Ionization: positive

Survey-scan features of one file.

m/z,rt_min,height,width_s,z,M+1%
129.988,17.16,2.0e1,7,-,-
568.581,17.17,6.6e1,6,-,-
619.596,17.17,5.7e1,8,-,-
574.538,17.17,5.2e1,26,-,-
649.639,17.17,4.9e1,7,-,-
565.555,17.17,4.9e1,5,-,-
647.623,17.17,4.6e1,9,-,-
563.541,17.17,4.4e1,6,-,-
617.585,17.17,4.2e1,7,-,-
682.640,17.17,3.8e1,4,-,-
656.622,17.17,3.6e1,9,-,-
523.505,17.17,3.2e1,8,-,-
525.522,17.17,3.1e1,6,-,-
498.501,17.17,2.7e1,5,-,-
158.972,17.17,2.0e1,6,-,-
420.326,17.17,1.8e1,5,-,-
492.451,17.17,1.5e1,6,-,-
638.651,17.17,6.0e1,11,-,-
579.565,17.17,5.1e1,5,-,-
581.585,17.17,5.0e1,13,-,-
637.641,17.17,4.9e1,9,-,-
600.554,17.17,4.4e1,3,-,-
617.570,17.17,4.3e1,6,-,-
413.283,17.17,3.8e1,4,-,-
546.502,17.17,3.5e1,4,-,-
657.615,17.17,3.2e1,8,-,-
733.706,17.17,1.8e1,3,-,-
514.535,17.17,1.8e1,4,-,-
635.627,17.18,5.6e1,17,-,-
616.584,17.18,5.2e1,4,-,-
679.680,17.18,3.7e1,8,-,-
551.525,17.18,3.5e1,4,-,-
677.669,17.18,3.3e1,4,-,-
217.110,17.18,3.0e1,8,-,-
496.494,17.18,2.7e1,4,-,-
698.220,17.18,2.5e1,4,-,-
748.717,17.18,2.1e1,6,-,-
662.651,17.19,6.2e1,14,-,-
554.565,17.19,6.0e1,7,-,-
692.683,17.19,5.8e1,4,-,-
591.559,17.19,5.3e1,4,-,-
560.522,17.19,4.9e1,7,-,-
508.487,17.19,3.4e1,6,-,-
419.321,17.19,3.1e1,9,-,-
744.725,17.19,2.8e1,9,-,-
724.704,17.19,2.0e1,8,-,-
480.454,17.19,1.8e1,5,-,-
515.429,17.19,1.7e1,3,-,-
556.485,17.19,1.6e1,3,-,-
607.592,17.20,6.2e1,5,-,-
593.582,17.20,6.0e1,10,-,-
644.616,17.20,5.4e1,7,-,-
548.516,17.20,5.3e1,13,-,-
609.607,17.20,4.9e1,5,-,-
629.570,17.20,4.3e1,5,-,-
704.694,17.20,4.2e1,3,-,-
719.707,17.20,2.7e1,5,-,-
640.574,17.20,2.4e1,2,-,-
545.484,17.20,2.4e1,7,-,-
436.382,17.20,1.3e1,3,-,-
124.093,17.20,1.2e1,7,-,-
552.547,17.21,6.7e1,3,-,-
621.609,17.21,5.1e1,5,-,-
512.516,17.21,4.2e1,17,-,-
628.581,17.21,3.9e1,7,-,-
519.463,17.21,3.6e1,6,-,-
441.312,17.21,2.6e1,3,-,-
511.499,17.21,2.1e1,3,-,-
484.467,17.21,1.9e1,3,-,-
527.539,17.21,1.8e1,5,-,-
676.664,17.22,6.4e1,7,-,-
534.504,17.22,4.7e1,4,-,-
584.593,17.22,3.1e1,7,-,-
556.577,17.22,2.5e1,7,-,-
514.542,17.22,1.5e1,6,-,-
590.570,17.23,6.3e1,8,-,-
536.518,17.23,5.5e1,4,-,-
605.585,17.23,5.4e1,2,-,-
678.688,17.23,5.3e1,5,-,-
551.538,17.23,4.8e1,11,-,-
642.592,17.23,4.3e1,13,-,-
627.560,17.23,3.2e1,7,-,-
399.306,17.23,2.6e1,5,-,-
528.545,17.23,2.5e1,7,-,-
621.443,17.23,1.4e1,4,-,-
624.631,17.23,6.8e1,15,-,-
664.659,17.23,6.3e1,8,-,-
588.549,17.23,5.8e1,17,-,-
644.603,17.23,4.7e1,5,-,-
700.661,17.23,4.6e1,5,-,-
575.533,17.23,4.4e1,5,-,-
553.548,17.23,4.3e1,5,-,-
684.646,17.23,3.5e1,8,-,-
443.338,17.23,3.4e1,7,-,-
596.617,17.24,6.6e1,5,1,42
658.627,17.24,5.9e1,18,1,57
595.590,17.24,5.1e1,4,-,-
706.711,17.24,3.7e1,4,-,-
629.584,17.24,3.5e1,5,-,-
557.478,17.24,2.7e1,10,-,-
102.092,17.24,2.4e1,5,-,-
491.443,17.24,1.6e1,4,-,-
662.668,17.25,6.7e1,4,-,-
607.599,17.25,5.2e1,6,-,-
524.526,17.25,4.5e1,4,-,-
573.509,17.25,3.8e1,5,-,-
686.657,17.25,3.6e1,8,-,-
754.707,17.25,2.6e1,6,-,-
738.701,17.25,1.5e1,3,-,-
688.663,17.26,5.7e1,16,-,-
638.666,17.26,5.6e1,7,-,-
628.567,17.26,4.1e1,7,-,-
657.598,17.26,3.2e1,6,-,-
526.439,17.26,2.8e1,7,-,-
484.505,17.26,2.2e1,5,-,-
477.422,17.26,1.8e1,6,-,-
603.563,17.27,4.7e1,15,-,-
561.510,17.27,4.6e1,6,-,-
585.526,17.27,4.5e1,6,-,-
656.609,17.27,3.7e1,5,-,-
508.488,17.27,3.7e1,11,-,-
226.954,17.27,3.6e1,6,-,-
696.671,17.27,3.5e1,6,-,-
507.461,17.27,2.6e1,10,-,-
699.649,17.27,2.5e1,6,-,-
112.090,17.27,2.3e1,5,-,-
503.428,17.27,1.9e1,9,-,-
562.543,17.28,5.9e1,4,-,-
690.670,17.28,5.9e1,7,-,-
587.531,17.28,4.2e1,13,-,-
668.633,17.28,3.9e1,5,-,-
586.523,17.28,3.2e1,6,-,-
523.504,17.28,3.1e1,3,-,-
413.281,17.28,2.9e1,4,-,-
506.472,17.28,2.5e1,10,-,-
505.449,17.28,2.0e1,6,-,-
516.451,17.28,1.7e1,5,-,-
579.566,17.28,6.3e1,6,-,-
616.579,17.28,6.2e1,7,-,-
561.519,17.28,4.8e1,6,-,-
654.620,17.28,4.7e1,9,-,-
642.597,17.28,4.3e1,4,-,-
273.172,17.28,4.1e1,7,-,-
730.704,17.28,3.2e1,3,-,-
487.371,17.28,3.2e1,4,-,-
158.967,17.28,3.1e1,13,-,-
733.710,17.28,2.1e1,5,-,-
554.571,17.29,4.5e1,4,-,-
702.698,17.29,4.4e1,3,-,-
611.639,17.29,4.4e1,7,-,-
553.558,17.29,4.1e1,15,-,-
688.677,17.29,3.9e1,7,-,-
728.702,17.29,2.8e1,9,1,65
726.699,17.29,2.2e1,4,-,-
527.432,17.29,1.4e1,5,-,-
672.637,17.30,4.9e1,17,-,-
714.670,17.30,4.2e1,5,-,-
545.475,17.30,3.1e1,7,-,-
712.679,17.30,2.3e1,3,-,-
399.318,17.30,2.3e1,4,-,-
136.022,17.30,2.0e1,3,-,-
752.713,17.30,1.6e1,4,-,-
469.455,17.30,1.4e1,6,-,-
146.986,17.31,4.5e1,4,-,-
339.348,17.31,3.9e1,5,-,-
547.506,17.31,3.0e1,4,-,-
532.473,17.31,3.0e1,7,-,-
107.970,17.31,1.3e1,6,-,-
616.586,17.32,5.4e1,5,-,-
577.544,17.32,5.0e1,4,-,-
563.528,17.32,4.8e1,9,-,-
565.556,17.32,4.6e1,4,-,-
716.707,17.32,3.8e1,6,-,-
518.468,17.32,2.4e1,5,-,-
421.333,17.32,1.7e1,4,-,-
662.656,17.33,6.9e1,7,-,-
607.590,17.33,5.8e1,5,-,-
603.562,17.33,5.0e1,11,-,-
617.568,17.33,4.5e1,4,-,-
718.703,17.33,4.4e1,7,-,-
510.494,17.33,3.4e1,4,-,-
549.506,17.33,3.4e1,6,-,-
559.507,17.33,3.0e1,3,-,-
495.458,17.33,2.0e1,5,-,-
517.451,17.33,2.0e1,4,-,-
452.406,17.33,1.8e1,4,-,-
567.568,17.34,6.1e1,21,-,-
102.129,17.34,5.6e1,23,-,-
674.652,17.34,5.6e1,24,-,-
660.637,17.34,5.5e1,5,-,-
589.546,17.34,4.7e1,13,-,-
649.647,17.34,3.7e1,5,-,-
728.688,17.34,2.9e1,5,-,-
112.088,17.34,2.4e1,10,-,-
217.107,17.34,2.3e1,7,-,-
664.672,17.34,6.8e1,14,-,-
540.555,17.34,5.4e1,7,-,-
595.599,17.34,5.1e1,6,-,-
615.571,17.34,4.2e1,3,-,-
537.517,17.34,3.9e1,9,-,-
630.582,17.35,5.8e1,4,-,-
548.518,17.35,5.6e1,23,-,-
588.548,17.35,5.0e1,9,-,-
678.662,17.35,4.9e1,6,-,-
560.514,17.35,4.7e1,4,-,-
633.618,17.35,4.6e1,4,-,-
505.449,17.35,2.5e1,12,-,-
664.459,17.35,1.2e1,5,-,-
602.554,17.36,5.5e1,3,-,-
613.543,17.36,3.6e1,4,-,-
158.970,17.36,2.7e1,3,-,-
542.567,17.36,2.3e1,4,-,-
504.449,17.36,2.2e1,4,-,-
215.124,17.36,1.7e1,4,-,-
645.598,17.37,4.7e1,5,-,-
273.175,17.37,4.4e1,11,-,-
561.512,17.37,3.6e1,4,-,-
705.720,17.37,2.5e1,7,-,-
304.975,17.37,1.2e1,9,-,-
646.630,17.38,6.0e1,4,-,-
352.359,17.38,5.7e1,4,-,-
621.616,17.38,5.7e1,9,-,-
704.679,17.38,4.2e1,3,-,-
522.504,17.38,3.9e1,13,-,-
656.616,17.38,3.6e1,4,-,-
517.441,17.38,2.3e1,4,-,-
406.335,17.38,2.2e1,11,-,-
528.547,17.38,2.0e1,5,-,-
538.536,17.39,5.8e1,8,-,-
602.567,17.39,5.3e1,4,-,-
575.523,17.39,4.6e1,5,-,-
700.675,17.39,3.4e1,4,-,-
537.511,17.39,3.3e1,3,-,-
523.512,17.39,3.2e1,3,-,-
660.639,17.39,6.9e1,3,-,-
129.994,17.39,1.7e1,3,-,-
624.645,17.40,6.0e1,4,-,-
630.599,17.40,5.9e1,8,-,-
607.604,17.40,5.2e1,4,-,-
591.556,17.40,4.7e1,4,-,-
524.524,17.40,4.1e1,2,-,-
226.959,17.40,3.6e1,10,-,-
732.711,17.40,3.6e1,3,-,-
182.191,17.40,3.5e1,6,-,-
583.600,17.40,3.1e1,4,-,-
494.471,17.40,2.6e1,7,-,-
541.562,17.40,2.0e1,3,-,-
513.525,17.40,1.7e1,8,-,-
554.565,17.41,5.4e1,10,-,-
672.642,17.41,4.8e1,8,1,63
611.627,17.41,3.9e1,7,-,-
670.621,17.41,3.8e1,7,-,-
710.683,17.41,2.6e1,7,-,-
714.702,17.41,2.5e1,4,-,-
764.541,17.41,1.9e1,4,-,-
662.663,17.42,6.1e1,7,-,-
600.547,17.42,5.3e1,12,-,-
679.680,17.42,4.0e1,4,-,-
250.181,17.42,1.3e1,3,-,-
582.587,17.43,6.1e1,7,-,-
690.673,17.43,5.9e1,3,-,-
510.501,17.43,3.9e1,8,-,-
265.968,17.43,3.3e1,27,-,-
519.482,17.43,3.0e1,4,-,-
543.473,17.43,2.5e1,9,-,-
637.637,17.44,5.7e1,6,-,-
549.524,17.44,4.1e1,14,-,-
645.611,17.44,3.8e1,7,-,-
575.542,17.44,3.4e1,3,-,-
545.487,17.44,3.2e1,6,-,-
581.587,17.45,4.4e1,5,-,-
563.528,17.45,4.3e1,6,-,-
560.520,17.45,4.3e1,7,-,-
531.478,17.45,4.0e1,4,-,-
532.490,17.45,3.4e1,10,-,-
551.545,17.45,3.3e1,4,-,-
136.026,17.45,1.8e1,8,-,-
557.478,17.45,1.7e1,5,-,-
553.556,17.45,4.5e1,14,-,-
534.503,17.45,4.5e1,13,-,-
615.559,17.45,4.0e1,7,-,-
656.597,17.45,4.0e1,7,-,-
760.755,17.45,2.3e1,4,-,-
112.092,17.45,1.8e1,4,-,-
407.341,17.45,1.2e1,4,-,-
664.654,17.46,6.3e1,6,-,-
633.615,17.46,6.1e1,7,-,-
593.577,17.46,5.4e1,7,-,-
591.566,17.46,5.3e1,4,-,-
609.598,17.46,4.8e1,4,-,-
661.638,17.46,3.8e1,5,-,-
699.661,17.46,2.2e1,9,-,-
526.540,17.47,4.2e1,12,-,-
158.969,17.47,3.2e1,8,-,-
714.687,17.47,3.1e1,5,-,-
565.556,17.48,4.9e1,5,-,-
600.548,17.48,4.3e1,4,-,-
520.485,17.48,3.4e1,8,-,-
710.664,17.48,3.3e1,5,-,-
569.608,17.48,1.8e1,5,-,-
552.554,17.49,6.7e1,6,-,-
660.633,17.49,6.2e1,7,-,-
635.627,17.49,6.0e1,11,-,-
540.545,17.49,5.2e1,11,-,-
601.545,17.49,3.7e1,7,-,-
521.484,17.49,3.4e1,6,-,-
512.525,17.49,3.3e1,3,-,-
579.558,17.50,6.3e1,13,-,-
536.516,17.50,5.2e1,15,-,-
595.600,17.50,4.9e1,4,-,-
563.535,17.50,4.3e1,4,-,-
629.574,17.50,4.3e1,8,-,-
659.626,17.50,3.6e1,4,-,-
587.536,17.50,3.5e1,6,-,-
496.496,17.50,3.4e1,5,-,-
546.494,17.50,2.8e1,3,-,-
525.529,17.50,2.7e1,12,-,-
443.338,17.50,2.4e1,3,-,-
481.441,17.50,2.4e1,9,-,-
598.635,17.50,2.4e1,5,-,-
492.464,17.50,2.1e1,4,-,-
493.454,17.50,2.1e1,11,-,-
495.475,17.50,2.0e1,4,-,-
171.148,17.50,1.5e1,5,-,-
618.602,17.50,6.4e1,4,-,-
628.579,17.50,4.6e1,11,-,-
539.528,17.50,3.3e1,4,-,-
758.713,17.50,2.0e1,5,-,-
643.598,17.51,3.8e1,8,-,-
661.652,17.51,3.6e1,4,-,-
521.491,17.51,3.2e1,4,-,-
508.490,17.51,3.1e1,4,-,-
511.511,17.51,2.8e1,4,-,-
339.352,17.51,2.3e1,8,-,-
487.376,17.51,1.8e1,7,-,-
470.473,17.51,1.6e1,5,-,-
497.480,17.51,1.6e1,5,-,-
170.099,17.51,1.3e1,5,-,-
624.633,17.52,6.3e1,3,-,-
690.671,17.52,5.3e1,3,-,-
700.661,17.52,4.5e1,3,-,-
615.551,17.52,4.3e1,6,-,-
637.651,17.52,3.8e1,7,-,-
599.532,17.52,3.8e1,6,-,-
673.630,17.52,3.3e1,5,-,-
529.449,17.52,2.1e1,4,-,-
391.294,17.52,2.1e1,4,-,-
603.557,17.53,5.0e1,17,-,-
616.586,17.53,4.9e1,4,-,-
647.634,17.53,3.7e1,7,-,-
750.716,17.53,2.4e1,4,-,-
687.642,17.53,2.3e1,5,-,-
526.428,17.53,1.8e1,5,-,-
393.308,17.53,1.2e1,4,-,-
566.576,17.54,6.1e1,6,-,-
676.674,17.54,6.0e1,5,-,-
595.606,17.54,4.6e1,4,-,-
524.514,17.54,4.2e1,6,-,-
642.586,17.54,3.7e1,10,-,-
533.487,17.54,3.0e1,4,-,-
714.699,17.54,2.8e1,4,-,-
541.568,17.54,2.3e1,6,-,-
406.338,17.54,1.5e1,3,-,-
563.522,17.55,4.6e1,4,-,-
522.500,17.55,4.1e1,6,-,-
547.502,17.55,3.7e1,8,-,-
572.513,17.55,3.6e1,11,-,-
645.610,17.55,3.3e1,4,-,-
527.536,17.55,1.8e1,6,-,-
609.611,17.56,6.0e1,11,-,-
638.648,17.56,5.8e1,6,-,-
619.602,17.56,5.0e1,7,-,-
631.594,17.56,4.8e1,10,-,-
182.195,17.56,4.4e1,36,-,-
494.475,17.56,2.6e1,9,-,-
630.595,17.56,6.0e1,9,-,-
573.515,17.56,3.5e1,8,-,-
520.492,17.56,3.2e1,6,-,-
484.495,17.56,2.2e1,4,-,-
562.538,17.57,6.0e1,9,-,-
635.646,17.57,5.0e1,4,-,-
588.549,17.57,5.0e1,8,-,-
614.554,17.57,4.1e1,9,-,-
512.522,17.57,2.8e1,7,-,-
128.147,17.58,5.1e1,4,-,-
534.499,17.58,3.4e1,3,-,-
217.107,17.58,2.3e1,10,-,-
585.520,17.59,3.5e1,5,-,-
116.110,17.59,1.8e1,4,-,-
741.689,17.59,1.5e1,3,-,-
107.973,17.59,1.3e1,6,-,-
781.201,17.60,6.2e1,2,-,-
783.191,17.60,5.3e1,3,-,-
616.568,17.60,4.3e1,3,-,-
533.491,17.60,2.4e1,4,-,-
112.092,17.60,2.4e1,5,-,-
674.651,17.61,5.3e1,12,-,-
698.671,17.61,3.3e1,19,-,-
141.139,17.61,2.8e1,5,-,-
530.457,17.61,1.8e1,3,-,-
